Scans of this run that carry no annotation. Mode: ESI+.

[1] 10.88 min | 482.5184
(109.099, 9%)
(200.951, 19%)
(218.915, 8%)
(226.255, 9%)
(232.054, 7%)
(254.285, 23%)
(258.275, 14%)
(268.307, 9%)
(282.311, 8%)
(283.323, 9%)
(326.344, 9%)
(347.170, 8%)
(433.013, 9%)
(464.521, 17%)
(465.539, 8%)
(472.930, 9%)
(480.512, 100%)
(482.524, 100%)

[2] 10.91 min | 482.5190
(113.094, 12%)
(158.966, 35%)
(173.085, 15%)
(197.075, 14%)
(200.955, 14%)
(228.245, 13%)
(254.289, 23%)
(255.286, 15%)
(256.260, 20%)
(258.277, 20%)
(284.292, 19%)
(296.165, 13%)
(349.193, 12%)
(442.293, 12%)
(464.526, 18%)
(465.509, 18%)
(480.224, 13%)
(480.515, 100%)

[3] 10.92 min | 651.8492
(158.967, 28%)
(174.939, 9%)
(200.953, 13%)
(226.954, 100%)
(242.923, 33%)
(243.945, 33%)
(245.946, 12%)
(265.966, 44%)
(282.122, 10%)
(310.925, 20%)
(315.091, 12%)
(336.934, 21%)
(385.206, 16%)
(449.306, 10%)
(498.308, 10%)
(515.911, 10%)
(637.829, 10%)
(648.570, 10%)

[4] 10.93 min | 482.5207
(129.983, 11%)
(158.969, 16%)
(197.982, 12%)
(200.951, 14%)
(225.076, 9%)
(226.256, 13%)
(226.951, 33%)
(254.278, 14%)
(255.291, 11%)
(256.264, 17%)
(258.276, 22%)
(259.289, 24%)
(283.328, 15%)
(286.314, 13%)
(311.179, 15%)
(443.304, 10%)
(465.522, 10%)
(480.516, 100%)

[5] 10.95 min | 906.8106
(216.922, 10%)
(226.953, 74%)
(227.953, 10%)
(294.941, 18%)
(362.930, 79%)
(363.939, 15%)
(430.917, 100%)
(431.005, 10%)
(431.915, 16%)
(432.943, 11%)
(498.906, 82%)
(499.907, 14%)
(566.892, 56%)
(568.943, 11%)
(634.881, 25%)
(635.879, 10%)
(770.832, 11%)
(770.886, 12%)

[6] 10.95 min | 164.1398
(105.066, 17%)
(120.081, 15%)
(121.085, 10%)
(132.059, 10%)
(134.095, 48%)
(135.105, 100%)
(136.113, 25%)
(146.099, 8%)
(147.090, 12%)
(148.116, 24%)
(149.120, 21%)
(150.127, 13%)

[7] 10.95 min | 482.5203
(179.070, 22%)
(221.117, 18%)
(226.254, 23%)
(226.954, 20%)
(230.250, 17%)
(232.056, 17%)
(254.286, 55%)
(255.291, 19%)
(258.785, 21%)
(282.320, 20%)
(286.312, 22%)
(296.334, 19%)
(350.970, 39%)
(437.257, 21%)
(442.298, 20%)
(446.376, 19%)
(464.527, 34%)
(480.518, 100%)

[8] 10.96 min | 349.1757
(150.059, 66%)
(213.012, 66%)
(228.033, 79%)
(230.060, 78%)
(242.053, 100%)
(293.184, 59%)
(306.179, 60%)
(347.255, 47%)

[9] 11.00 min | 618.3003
(158.967, 6%)
(226.954, 5%)
(315.060, 12%)
(317.062, 7%)
(333.070, 17%)
(335.072, 6%)
(336.076, 3%)
(336.928, 3%)
(340.938, 3%)
(521.228, 100%)
(521.361, 4%)
(522.231, 42%)
(523.226, 43%)
(524.230, 9%)
(577.286, 3%)
(578.305, 3%)
(579.289, 4%)
(615.589, 6%)

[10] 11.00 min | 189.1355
(108.909, 15%)
(134.098, 100%)
(135.088, 24%)
(135.104, 16%)
(149.119, 53%)
(150.120, 17%)
(151.014, 5%)
(159.098, 57%)
(162.129, 14%)
(173.125, 12%)
(174.117, 13%)

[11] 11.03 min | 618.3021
(158.963, 28%)
(200.954, 14%)
(226.952, 49%)
(265.964, 12%)
(298.916, 13%)
(312.331, 16%)
(315.062, 24%)
(316.058, 25%)
(317.061, 24%)
(333.069, 42%)
(334.082, 14%)
(335.066, 27%)
(521.230, 100%)
(522.237, 71%)
(523.227, 88%)
(524.230, 35%)
(577.295, 20%)
(615.526, 14%)

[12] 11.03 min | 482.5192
(158.964, 79%)
(213.006, 37%)
(230.063, 40%)
(230.250, 40%)
(240.280, 40%)
(242.073, 45%)
(254.291, 92%)
(258.275, 100%)
(265.971, 44%)
(268.307, 40%)
(282.330, 39%)
(284.296, 38%)
(286.297, 39%)
(325.294, 42%)
(347.203, 39%)
(464.523, 58%)
(465.517, 49%)
(480.557, 78%)

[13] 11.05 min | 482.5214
(114.129, 32%)
(158.961, 78%)
(162.940, 32%)
(190.938, 38%)
(197.984, 42%)
(200.950, 32%)
(221.115, 36%)
(254.281, 95%)
(255.303, 39%)
(258.278, 70%)
(301.971, 35%)
(363.167, 32%)
(365.195, 40%)
(408.411, 36%)
(423.498, 35%)
(464.511, 100%)
(465.521, 47%)
(480.306, 32%)

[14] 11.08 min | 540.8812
(106.952, 15%)
(132.965, 16%)
(135.000, 18%)
(158.964, 16%)
(197.975, 15%)
(200.952, 100%)
(226.949, 60%)
(265.960, 37%)
(270.976, 18%)
(310.917, 13%)
(333.001, 13%)
(336.925, 32%)
(337.931, 29%)
(352.901, 13%)
(378.910, 19%)
(449.152, 17%)
(539.309, 20%)
(539.359, 13%)

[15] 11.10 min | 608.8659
(200.954, 51%)
(226.952, 64%)
(249.155, 12%)
(251.170, 11%)
(265.963, 46%)
(266.970, 11%)
(270.974, 12%)
(281.003, 13%)
(294.942, 12%)
(335.049, 12%)
(336.928, 100%)
(337.935, 11%)
(362.921, 20%)
(404.909, 29%)
(406.951, 12%)
(447.912, 19%)
(472.899, 17%)
(515.881, 12%)

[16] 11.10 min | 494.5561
(90.976, 42%)
(158.964, 33%)
(226.151, 54%)
(226.178, 25%)
(226.955, 100%)
(235.137, 38%)
(253.135, 46%)
(269.072, 42%)
(283.152, 42%)
(287.080, 28%)
(311.100, 42%)
(324.364, 26%)
(357.142, 30%)
(364.017, 32%)
(400.040, 31%)
(405.809, 27%)
(492.389, 37%)
(492.574, 33%)

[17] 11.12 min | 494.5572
(140.958, 29%)
(158.967, 44%)
(158.988, 33%)
(200.966, 29%)
(218.910, 26%)
(218.930, 19%)
(226.948, 100%)
(227.956, 49%)
(240.066, 24%)
(270.313, 27%)
(307.201, 19%)
(347.189, 25%)
(357.154, 22%)
(361.216, 28%)
(425.301, 32%)
(455.302, 28%)
(491.306, 24%)
(492.533, 39%)

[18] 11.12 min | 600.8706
(128.950, 9%)
(129.982, 9%)
(158.965, 41%)
(190.916, 8%)
(194.166, 10%)
(200.958, 10%)
(216.927, 8%)
(218.921, 11%)
(226.952, 100%)
(226.998, 9%)
(227.959, 9%)
(294.948, 11%)
(296.325, 8%)
(362.929, 20%)
(364.934, 8%)
(367.892, 9%)
(408.889, 10%)
(430.927, 13%)

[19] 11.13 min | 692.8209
(145.964, 19%)
(158.963, 28%)
(200.953, 16%)
(216.930, 26%)
(226.952, 100%)
(228.946, 17%)
(275.237, 16%)
(296.995, 18%)
(342.997, 17%)
(352.893, 23%)
(354.893, 26%)
(422.891, 15%)
(430.917, 16%)
(476.922, 15%)
(570.858, 17%)
(581.242, 16%)
(585.732, 16%)
(605.911, 16%)

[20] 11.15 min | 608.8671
(158.962, 54%)
(200.949, 83%)
(216.913, 15%)
(226.948, 100%)
(242.919, 15%)
(265.957, 20%)
(270.980, 23%)
(299.115, 16%)
(336.926, 84%)
(337.067, 19%)
(362.928, 18%)
(401.935, 27%)
(404.915, 58%)
(430.901, 17%)
(472.909, 16%)
(472.920, 25%)
(515.905, 17%)
(515.941, 17%)

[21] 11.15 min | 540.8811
(107.965, 14%)
(129.989, 19%)
(135.002, 13%)
(158.963, 28%)
(197.973, 11%)
(200.951, 100%)
(226.945, 26%)
(230.929, 17%)
(239.964, 11%)
(242.950, 12%)
(294.930, 15%)
(336.924, 16%)
(397.155, 15%)
(406.908, 12%)
(434.877, 12%)
(537.619, 10%)
(538.601, 12%)
(539.207, 12%)

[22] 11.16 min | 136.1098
(67.888, 6%)
(91.051, 4%)
(93.059, 5%)
(94.062, 7%)
(106.026, 5%)
(106.063, 27%)
(107.066, 6%)
(108.077, 5%)
(117.058, 7%)
(118.064, 7%)
(119.070, 6%)
(120.079, 41%)
(121.087, 100%)
(122.090, 15%)
(124.075, 5%)
(130.042, 5%)
(134.094, 24%)
(136.109, 20%)

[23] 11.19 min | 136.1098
(52.979, 8%)
(91.050, 3%)
(92.049, 16%)
(103.049, 11%)
(104.046, 8%)
(106.065, 18%)
(107.070, 6%)
(115.047, 8%)
(120.078, 69%)
(120.099, 4%)
(121.086, 100%)
(121.993, 4%)
(122.092, 12%)
(132.096, 9%)
(134.095, 31%)
(136.109, 33%)

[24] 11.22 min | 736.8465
(135.004, 18%)
(226.948, 100%)
(267.118, 17%)
(294.931, 15%)
(311.235, 14%)
(362.925, 33%)
(363.943, 17%)
(381.291, 14%)
(430.904, 55%)
(438.275, 16%)
(467.121, 14%)
(467.534, 16%)
(498.897, 14%)
(504.845, 14%)
(566.884, 27%)
(634.859, 17%)
(702.860, 40%)
(703.847, 14%)

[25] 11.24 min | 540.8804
(106.951, 11%)
(107.966, 11%)
(129.988, 72%)
(134.999, 13%)
(137.094, 13%)
(158.962, 34%)
(197.972, 16%)
(200.952, 100%)
(201.949, 11%)
(226.952, 39%)
(227.941, 12%)
(243.936, 11%)
(265.957, 18%)
(270.988, 12%)
(297.244, 14%)
(299.114, 13%)
(393.304, 13%)
(539.342, 12%)

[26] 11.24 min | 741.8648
(123.040, 18%)
(158.963, 26%)
(226.949, 100%)
(265.959, 76%)
(298.914, 16%)
(333.931, 16%)
(336.927, 58%)
(362.920, 40%)
(363.934, 17%)
(401.932, 41%)
(404.911, 31%)
(447.883, 17%)
(472.899, 31%)
(505.321, 21%)
(582.858, 19%)
(583.887, 17%)
(607.444, 21%)
(648.793, 17%)

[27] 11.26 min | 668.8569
(158.963, 19%)
(226.949, 100%)
(227.952, 15%)
(259.932, 10%)
(294.934, 8%)
(305.238, 10%)
(310.921, 8%)
(362.923, 37%)
(362.997, 10%)
(363.926, 10%)
(379.008, 8%)
(423.919, 9%)
(430.912, 63%)
(432.908, 12%)
(437.104, 9%)
(498.897, 28%)
(519.890, 9%)
(634.868, 26%)

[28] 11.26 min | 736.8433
(158.962, 17%)
(226.950, 100%)
(243.922, 10%)
(294.935, 13%)
(352.891, 9%)
(362.924, 28%)
(408.173, 9%)
(430.909, 24%)
(464.187, 9%)
(498.898, 38%)
(565.985, 10%)
(566.880, 12%)
(634.869, 15%)
(637.092, 8%)
(639.833, 10%)
(667.548, 9%)
(694.819, 9%)
(702.853, 16%)

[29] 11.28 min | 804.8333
(226.951, 100%)
(270.980, 17%)
(294.946, 21%)
(362.923, 49%)
(378.901, 14%)
(430.911, 56%)
(459.962, 15%)
(463.884, 18%)
(498.897, 26%)
(530.875, 14%)
(566.879, 27%)
(567.901, 14%)
(634.862, 20%)
(634.897, 37%)
(635.876, 14%)
(636.889, 15%)
(702.845, 24%)
(770.835, 14%)

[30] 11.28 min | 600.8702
(158.965, 34%)
(159.965, 9%)
(226.951, 100%)
(240.102, 8%)
(265.966, 9%)
(276.942, 9%)
(294.943, 8%)
(327.891, 10%)
(328.902, 11%)
(362.926, 29%)
(398.121, 10%)
(430.908, 29%)
(432.944, 10%)
(473.899, 8%)
(498.900, 15%)
(499.899, 12%)
(500.906, 8%)
(559.495, 10%)

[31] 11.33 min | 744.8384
(200.958, 15%)
(226.949, 100%)
(242.918, 16%)
(265.968, 16%)
(270.971, 16%)
(336.931, 56%)
(343.218, 15%)
(362.923, 26%)
(363.929, 29%)
(401.933, 35%)
(402.942, 15%)
(404.913, 30%)
(420.892, 15%)
(430.918, 24%)
(469.922, 30%)
(472.903, 37%)
(537.919, 15%)
(540.888, 17%)

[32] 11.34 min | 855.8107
(158.963, 24%)
(226.951, 100%)
(242.933, 13%)
(362.923, 29%)
(379.918, 14%)
(401.936, 24%)
(430.917, 64%)
(431.913, 14%)
(446.883, 19%)
(447.905, 21%)
(498.899, 20%)
(540.898, 22%)
(566.889, 19%)
(676.846, 14%)
(677.856, 16%)
(702.880, 17%)
(735.831, 15%)
(774.860, 14%)

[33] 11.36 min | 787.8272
(129.986, 22%)
(158.968, 32%)
(226.950, 100%)
(242.929, 24%)
(243.944, 34%)
(244.940, 21%)
(265.958, 48%)
(311.934, 26%)
(362.931, 36%)
(378.886, 29%)
(378.983, 22%)
(430.907, 33%)
(446.898, 35%)
(447.908, 34%)
(581.941, 21%)
(598.860, 21%)
(702.875, 23%)
(785.638, 32%)

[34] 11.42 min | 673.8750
(150.154, 17%)
(198.966, 20%)
(200.952, 100%)
(226.950, 65%)
(242.925, 32%)
(265.960, 51%)
(268.939, 21%)
(316.155, 22%)
(336.923, 32%)
(352.899, 17%)
(362.919, 24%)
(383.894, 17%)
(404.908, 16%)
(430.907, 16%)
(430.944, 17%)
(507.128, 17%)
(570.849, 19%)
(671.453, 17%)

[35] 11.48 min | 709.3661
(158.961, 20%)
(164.990, 21%)
(216.919, 16%)
(226.949, 100%)
(227.958, 17%)
(228.956, 27%)
(243.942, 18%)
(244.924, 16%)
(336.927, 16%)
(362.923, 39%)
(368.887, 20%)
(371.165, 17%)
(379.906, 30%)
(382.290, 16%)
(430.914, 34%)
(431.915, 22%)
(443.909, 31%)
(479.199, 19%)

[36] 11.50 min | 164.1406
(85.900, 10%)
(93.073, 11%)
(95.071, 11%)
(103.048, 8%)
(107.090, 14%)
(108.072, 12%)
(117.068, 10%)
(118.063, 10%)
(120.079, 23%)
(121.086, 13%)
(134.094, 76%)
(135.104, 100%)
(136.106, 27%)
(146.092, 11%)
(147.105, 11%)
(148.110, 9%)
(149.117, 15%)
(150.124, 11%)

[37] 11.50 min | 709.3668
(200.948, 32%)
(226.949, 100%)
(243.947, 22%)
(259.169, 17%)
(294.935, 19%)
(302.214, 20%)
(304.972, 18%)
(306.941, 19%)
(342.206, 22%)
(362.921, 27%)
(404.895, 21%)
(446.904, 18%)
(463.210, 19%)
(506.895, 19%)
(508.590, 20%)
(638.858, 26%)
(652.044, 20%)
(709.370, 29%)

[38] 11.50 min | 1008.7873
(195.003, 17%)
(226.949, 100%)
(253.070, 15%)
(294.943, 16%)
(362.923, 34%)
(394.918, 14%)
(430.908, 20%)
(465.209, 14%)
(472.517, 15%)
(498.909, 28%)
(566.877, 20%)
(608.855, 15%)
(634.878, 14%)
(668.943, 17%)
(702.862, 14%)
(736.842, 14%)
(770.828, 17%)
(906.828, 15%)

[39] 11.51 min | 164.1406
(93.071, 8%)
(108.076, 6%)
(109.088, 9%)
(119.060, 10%)
(120.079, 17%)
(121.088, 11%)
(132.080, 11%)
(133.081, 8%)
(134.093, 55%)
(134.116, 12%)
(135.103, 100%)
(136.104, 20%)
(136.878, 5%)
(146.097, 7%)
(148.108, 9%)
(149.119, 10%)
(164.142, 21%)

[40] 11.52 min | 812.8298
(150.123, 37%)
(158.964, 24%)
(226.950, 100%)
(347.146, 26%)
(401.931, 45%)
(430.901, 58%)
(438.954, 31%)
(469.923, 61%)
(474.938, 35%)
(537.899, 30%)
(542.917, 25%)
(566.897, 32%)
(608.872, 57%)
(610.902, 33%)
(651.848, 25%)
(673.891, 34%)
(786.807, 30%)
(809.461, 24%)

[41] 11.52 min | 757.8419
(158.967, 12%)
(200.962, 11%)
(226.949, 63%)
(294.951, 23%)
(362.929, 14%)
(417.052, 11%)
(420.891, 14%)
(469.932, 13%)
(488.867, 19%)
(489.886, 19%)
(556.850, 17%)
(566.880, 11%)
(712.370, 20%)
(713.384, 100%)
(714.378, 39%)
(715.385, 22%)
(716.387, 15%)
(744.870, 13%)

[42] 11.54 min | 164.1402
(107.081, 16%)
(120.080, 51%)
(120.107, 5%)
(120.856, 6%)
(121.087, 14%)
(134.096, 82%)
(135.103, 100%)
(136.101, 11%)
(146.096, 31%)
(148.110, 28%)
(148.142, 17%)
(149.076, 14%)
(149.119, 63%)
(162.127, 10%)
(164.141, 47%)

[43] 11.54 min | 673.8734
(132.992, 16%)
(158.963, 32%)
(158.992, 17%)
(189.098, 18%)
(200.949, 47%)
(226.951, 100%)
(242.928, 18%)
(265.960, 70%)
(268.940, 21%)
(287.938, 18%)
(329.160, 23%)
(333.940, 27%)
(336.921, 32%)
(375.942, 22%)
(404.919, 32%)
(430.907, 17%)
(579.900, 18%)
(596.883, 17%)

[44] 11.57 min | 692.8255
(123.054, 20%)
(160.971, 18%)
(197.982, 18%)
(200.948, 47%)
(216.920, 71%)
(218.917, 19%)
(226.950, 100%)
(245.067, 22%)
(270.973, 39%)
(284.991, 21%)
(294.939, 22%)
(336.926, 31%)
(352.889, 28%)
(362.925, 30%)
(404.956, 18%)
(498.896, 20%)
(540.886, 18%)
(618.370, 19%)

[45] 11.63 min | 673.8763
(158.976, 13%)
(200.958, 44%)
(226.960, 100%)
(227.969, 13%)
(242.931, 20%)
(265.970, 38%)
(268.945, 17%)
(268.972, 13%)
(313.181, 12%)
(336.940, 21%)
(352.898, 12%)
(362.938, 11%)
(375.946, 12%)
(382.032, 11%)
(401.972, 16%)
(404.916, 28%)
(437.201, 11%)
(671.562, 16%)

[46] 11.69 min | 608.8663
(135.011, 13%)
(158.970, 13%)
(200.964, 52%)
(226.966, 33%)
(243.955, 21%)
(265.981, 15%)
(336.947, 100%)
(355.088, 15%)
(362.945, 22%)
(368.245, 14%)
(380.968, 11%)
(404.942, 30%)
(430.946, 23%)
(472.938, 16%)
(476.201, 13%)
(515.931, 20%)
(525.233, 12%)
(583.923, 12%)

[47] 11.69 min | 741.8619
(150.138, 20%)
(158.973, 54%)
(200.967, 27%)
(226.966, 100%)
(227.971, 27%)
(265.978, 52%)
(268.971, 20%)
(294.951, 17%)
(336.947, 45%)
(337.955, 20%)
(401.964, 16%)
(404.938, 39%)
(430.946, 20%)
(432.977, 18%)
(447.935, 29%)
(469.961, 26%)
(472.930, 50%)
(702.886, 16%)

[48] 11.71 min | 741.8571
(108.961, 24%)
(129.997, 20%)
(200.968, 33%)
(226.967, 100%)
(242.946, 22%)
(265.984, 82%)
(294.965, 38%)
(333.971, 19%)
(336.954, 62%)
(362.953, 77%)
(381.331, 26%)
(401.962, 30%)
(404.950, 31%)
(437.225, 21%)
(462.947, 21%)
(473.351, 24%)
(605.569, 20%)
(685.686, 22%)

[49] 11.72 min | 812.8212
(150.138, 39%)
(226.969, 100%)
(294.965, 17%)
(295.959, 17%)
(299.059, 17%)
(362.959, 24%)
(402.967, 21%)
(404.945, 24%)
(430.951, 16%)
(469.958, 38%)
(472.938, 17%)
(539.879, 18%)
(540.932, 24%)
(542.954, 16%)
(608.928, 16%)
(634.937, 17%)
(676.912, 17%)
(805.888, 20%)

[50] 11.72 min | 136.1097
(91.064, 5%)
(92.062, 13%)
(93.076, 9%)
(103.871, 11%)
(104.062, 9%)
(105.069, 5%)
(106.073, 33%)
(107.083, 14%)
(114.892, 6%)
(118.074, 8%)
(118.092, 9%)
(120.092, 74%)
(121.100, 100%)
(121.131, 9%)
(122.103, 30%)
(123.933, 4%)
(129.003, 4%)
(134.108, 20%)

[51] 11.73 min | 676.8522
(90.983, 17%)
(200.971, 29%)
(226.975, 100%)
(265.984, 25%)
(271.010, 24%)
(276.950, 19%)
(294.968, 25%)
(336.960, 53%)
(362.966, 38%)
(402.981, 18%)
(404.953, 68%)
(408.502, 17%)
(430.954, 48%)
(447.945, 33%)
(472.952, 35%)
(540.949, 20%)
(566.936, 26%)
(673.648, 17%)

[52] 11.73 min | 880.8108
(150.146, 17%)
(158.982, 37%)
(226.974, 100%)
(266.003, 23%)
(312.947, 20%)
(362.964, 32%)
(402.993, 18%)
(404.937, 17%)
(430.956, 26%)
(472.953, 21%)
(498.938, 21%)
(541.939, 21%)
(605.956, 31%)
(608.936, 21%)
(673.945, 19%)
(727.585, 18%)
(770.926, 25%)
(812.917, 21%)

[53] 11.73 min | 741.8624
(158.980, 31%)
(160.995, 17%)
(226.974, 100%)
(251.149, 16%)
(265.992, 51%)
(299.235, 16%)
(336.957, 33%)
(362.959, 26%)
(373.988, 14%)
(382.332, 14%)
(401.993, 19%)
(404.853, 14%)
(404.953, 18%)
(430.953, 46%)
(432.953, 15%)
(505.202, 18%)
(675.696, 18%)
(692.887, 14%)

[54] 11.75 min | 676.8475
(129.997, 17%)
(158.983, 28%)
(200.974, 31%)
(226.979, 81%)
(227.976, 18%)
(265.990, 20%)
(271.032, 25%)
(277.962, 19%)
(335.947, 19%)
(336.968, 78%)
(362.974, 30%)
(401.980, 28%)
(404.961, 100%)
(405.974, 17%)
(406.991, 23%)
(430.959, 44%)
(472.959, 43%)
(498.988, 23%)

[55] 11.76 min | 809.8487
(91.989, 15%)
(129.999, 14%)
(150.144, 19%)
(158.976, 13%)
(226.977, 100%)
(227.982, 13%)
(265.994, 41%)
(294.966, 15%)
(336.959, 29%)
(362.969, 54%)
(401.976, 27%)
(430.962, 28%)
(469.971, 22%)
(498.965, 13%)
(511.969, 13%)
(566.953, 15%)
(719.936, 17%)
(720.949, 14%)

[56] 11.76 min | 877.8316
(158.983, 44%)
(218.125, 19%)
(226.975, 100%)
(288.186, 18%)
(312.080, 19%)
(336.961, 38%)
(362.968, 39%)
(401.985, 36%)
(430.967, 55%)
(469.986, 60%)
(498.951, 42%)
(514.941, 18%)
(537.985, 27%)
(540.957, 34%)
(566.968, 21%)
(634.968, 20%)
(676.975, 23%)
(702.957, 25%)

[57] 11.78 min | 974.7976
(158.986, 36%)
(218.950, 9%)
(226.982, 41%)
(237.142, 8%)
(242.961, 12%)
(294.978, 10%)
(362.979, 59%)
(430.968, 100%)
(431.969, 14%)
(498.963, 54%)
(499.972, 18%)
(566.960, 54%)
(567.071, 8%)
(634.957, 34%)
(702.954, 35%)
(714.030, 9%)
(770.942, 17%)
(937.024, 10%)

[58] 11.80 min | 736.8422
(158.989, 34%)
(226.984, 100%)
(294.987, 14%)
(326.014, 12%)
(362.977, 32%)
(378.961, 13%)
(381.359, 25%)
(430.976, 72%)
(465.281, 11%)
(466.297, 11%)
(468.987, 11%)
(498.973, 47%)
(502.947, 13%)
(566.974, 40%)
(567.016, 11%)
(634.966, 32%)
(641.240, 16%)
(702.970, 21%)

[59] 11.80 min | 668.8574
(158.984, 21%)
(191.127, 13%)
(226.981, 94%)
(227.989, 11%)
(294.986, 11%)
(336.971, 13%)
(362.980, 100%)
(396.974, 14%)
(404.969, 12%)
(430.975, 68%)
(431.981, 13%)
(465.403, 11%)
(472.982, 11%)
(475.331, 12%)
(498.982, 32%)
(566.969, 32%)
(634.964, 14%)
(641.224, 12%)

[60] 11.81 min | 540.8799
(130.010, 35%)
(133.006, 13%)
(135.024, 16%)
(158.988, 39%)
(198.006, 18%)
(200.984, 100%)
(203.020, 16%)
(222.009, 17%)
(226.984, 15%)
(266.004, 16%)
(266.998, 16%)
(268.963, 15%)
(295.156, 20%)
(321.220, 15%)
(336.988, 14%)
(365.403, 15%)
(393.239, 13%)
(475.388, 18%)

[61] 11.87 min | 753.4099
(141.013, 7%)
(226.951, 27%)
(336.911, 7%)
(362.926, 10%)
(404.909, 7%)
(489.909, 7%)
(498.920, 7%)
(556.849, 7%)
(601.179, 6%)
(608.889, 7%)
(620.425, 6%)
(685.430, 100%)
(686.441, 25%)
(687.437, 18%)
(709.369, 17%)
(710.385, 11%)
(711.377, 20%)
(712.378, 13%)

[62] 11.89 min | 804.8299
(226.951, 100%)
(228.965, 20%)
(265.965, 20%)
(361.346, 20%)
(362.924, 43%)
(430.909, 82%)
(431.932, 16%)
(463.917, 19%)
(498.897, 24%)
(566.886, 42%)
(575.371, 16%)
(634.872, 39%)
(702.860, 22%)
(703.859, 17%)
(733.526, 17%)
(770.837, 16%)
(770.871, 20%)
(771.861, 17%)

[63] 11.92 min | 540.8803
(107.965, 18%)
(129.986, 49%)
(130.986, 20%)
(135.000, 24%)
(158.961, 56%)
(176.110, 27%)
(200.953, 100%)
(226.951, 47%)
(230.921, 25%)
(242.925, 21%)
(243.857, 17%)
(243.944, 23%)
(244.974, 23%)
(265.961, 60%)
(313.176, 22%)
(336.929, 23%)
(366.891, 19%)
(539.320, 22%)

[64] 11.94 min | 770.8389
(90.976, 5%)
(158.964, 15%)
(191.790, 4%)
(226.951, 100%)
(227.951, 8%)
(294.937, 24%)
(295.944, 7%)
(362.925, 65%)
(364.937, 4%)
(430.912, 44%)
(430.987, 5%)
(431.924, 8%)
(498.895, 5%)
(498.941, 4%)
(566.886, 7%)
(567.896, 5%)
(634.883, 5%)
(702.842, 4%)

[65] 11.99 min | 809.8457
(135.105, 9%)
(150.129, 100%)
(158.962, 17%)
(200.948, 11%)
(226.954, 45%)
(242.927, 8%)
(265.957, 21%)
(336.930, 19%)
(355.170, 7%)
(362.929, 14%)
(400.979, 8%)
(401.937, 17%)
(447.900, 14%)
(469.929, 10%)
(472.904, 12%)
(512.830, 8%)
(540.885, 11%)
(634.869, 12%)

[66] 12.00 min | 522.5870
(129.987, 72%)
(158.960, 58%)
(179.076, 95%)
(200.952, 76%)
(226.951, 100%)
(252.881, 49%)
(261.148, 55%)
(270.313, 52%)
(271.961, 57%)
(291.191, 43%)
(316.954, 38%)
(347.196, 64%)
(422.485, 71%)
(455.081, 40%)
(455.263, 60%)
(479.328, 58%)
(495.213, 59%)
(519.436, 57%)

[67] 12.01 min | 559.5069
(135.011, 22%)
(158.965, 45%)
(216.923, 21%)
(218.926, 16%)
(226.949, 100%)
(230.925, 31%)
(242.924, 15%)
(265.956, 21%)
(299.090, 23%)
(328.181, 19%)
(352.908, 16%)
(354.912, 20%)
(357.252, 15%)
(362.909, 22%)
(399.908, 18%)
(419.191, 20%)
(489.205, 16%)
(555.654, 18%)

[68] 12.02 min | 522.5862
(71.005, 37%)
(179.103, 60%)
(193.077, 64%)
(200.949, 69%)
(226.949, 100%)
(233.932, 55%)
(270.323, 42%)
(276.924, 47%)
(279.127, 42%)
(296.137, 43%)
(311.177, 37%)
(336.928, 57%)
(350.971, 50%)
(363.273, 50%)
(420.892, 36%)
(422.228, 40%)
(485.374, 45%)
(488.333, 60%)

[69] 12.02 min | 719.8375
(131.003, 18%)
(158.959, 26%)
(225.104, 15%)
(226.950, 100%)
(242.923, 21%)
(255.967, 13%)
(265.959, 15%)
(270.975, 13%)
(281.931, 17%)
(294.941, 18%)
(324.933, 15%)
(336.925, 14%)
(362.926, 21%)
(379.919, 22%)
(430.907, 21%)
(447.906, 17%)
(448.959, 15%)
(473.909, 14%)

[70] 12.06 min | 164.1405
(105.071, 11%)
(106.084, 19%)
(119.094, 9%)
(120.100, 22%)
(120.124, 10%)
(121.108, 16%)
(130.137, 5%)
(131.088, 10%)
(132.092, 13%)
(134.120, 53%)
(135.128, 100%)
(135.915, 3%)
(136.127, 23%)
(148.137, 23%)
(149.147, 51%)
(150.158, 10%)
(151.152, 9%)

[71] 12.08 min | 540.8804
(130.012, 38%)
(135.026, 20%)
(158.997, 16%)
(195.131, 15%)
(200.989, 100%)
(226.989, 18%)
(227.994, 18%)
(229.002, 16%)
(243.980, 15%)
(266.009, 17%)
(282.335, 19%)
(296.207, 19%)
(363.008, 20%)
(364.002, 16%)
(379.998, 16%)
(398.250, 16%)
(471.079, 16%)
(502.578, 17%)

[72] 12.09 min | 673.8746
(150.157, 18%)
(158.993, 24%)
(200.989, 73%)
(216.078, 16%)
(226.993, 84%)
(242.972, 16%)
(266.008, 100%)
(266.059, 17%)
(267.017, 33%)
(294.988, 19%)
(327.955, 17%)
(334.022, 16%)
(336.985, 30%)
(362.996, 33%)
(404.980, 30%)
(430.992, 20%)
(437.273, 16%)
(437.332, 14%)

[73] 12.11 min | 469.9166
(128.980, 17%)
(130.010, 100%)
(158.993, 63%)
(175.983, 22%)
(198.005, 44%)
(200.990, 16%)
(226.996, 14%)
(227.998, 29%)
(242.100, 21%)
(242.990, 13%)
(245.120, 16%)
(263.175, 14%)
(266.012, 16%)
(267.165, 14%)
(338.998, 12%)
(400.280, 15%)
(426.949, 15%)
(447.149, 16%)

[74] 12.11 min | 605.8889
(130.013, 17%)
(158.996, 47%)
(198.011, 31%)
(200.991, 59%)
(216.959, 15%)
(226.992, 100%)
(233.108, 17%)
(242.975, 19%)
(251.165, 18%)
(266.010, 80%)
(310.981, 18%)
(333.146, 19%)
(336.988, 17%)
(357.152, 15%)
(362.993, 15%)
(378.984, 19%)
(407.295, 15%)
(535.569, 17%)

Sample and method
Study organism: Scleractinia
Mass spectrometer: maXis
Preparation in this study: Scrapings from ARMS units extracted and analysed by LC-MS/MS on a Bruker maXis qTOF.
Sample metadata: setting: coral reef with pH gradient, Papua New Guinea; method: maXis qTOF LC-MS; material: ARMS unit scrapings
Dataset: Papua New Guinea pH gradient ARMS
Accession: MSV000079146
